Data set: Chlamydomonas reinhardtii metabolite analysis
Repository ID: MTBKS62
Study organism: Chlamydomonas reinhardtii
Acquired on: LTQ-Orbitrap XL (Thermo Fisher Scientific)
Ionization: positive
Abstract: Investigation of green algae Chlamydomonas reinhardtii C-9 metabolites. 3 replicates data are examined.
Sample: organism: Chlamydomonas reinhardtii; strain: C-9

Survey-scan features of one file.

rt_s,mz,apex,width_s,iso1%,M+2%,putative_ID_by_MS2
511,540.6122,1.4e6,111,85,-,
522,821.4057,3.1e5,111,-,-,
525,203.1390,8.8e5,21,10,-,
525,231.1703,6.5e5,26,11,-,
525,252.1090,2.9e5,18,8,-,
531,298.1145,6.5e5,15,11,-,
537,541.2805,5.7e5,96,-,-,
543,269.0880,2.7e6,14,11,1,
543,291.0699,3.1e5,17,12,-,
546,180.0879,3.3e5,17,5,-,
554,412.6836,2.6e5,17,28,-,
558,412.6751,1.6e7,22,52,-,
558,824.3436,2.8e6,19,44,9,
558,836.3072,5.3e5,72,42,8,
558,816.3279,3.2e5,16,78,-,
558,414.1752,3.0e5,22,-,-,
560,404.6596,1.6e7,24,48,-,
560,214.0597,3.8e5,16,-,-,
560,311.0992,2.7e5,16,24,-,
562,808.3123,4.0e6,21,46,9,
562,808.8141,4.4e5,16,18,-,
562,158.0468,2.0e5,21,12,-,
564,302.2073,3.6e5,20,15,-,
564,285.0829,2.1e5,15,9,-,
573,298.1145,6.7e5,15,9,-,
573,418.6569,2.9e5,54,50,-,
575,150.0385,3.0e5,22,-,-,
578,217.1546,3.9e5,16,10,-,
581,252.1090,4.2e5,13,10,-,
584,188.0705,2.9e6,8,10,-,
584,155.0104,1.6e6,13,3,-,
584,800.4668,3.2e5,72,45,-,
586,1266.7753,4.4e5,17,74,43,
586,166.0929,3.6e5,14,-,-,
586,166.0907,3.5e5,20,-,-,
586,166.0798,2.6e5,14,-,-,
586,166.0763,2.1e5,17,-,-,
589,166.0861,8.3e7,17,0,-,C9H11NO2 [M+H]+
589,167.0895,8.3e6,17,4,-,
589,190.1074,3.8e5,20,7,-,
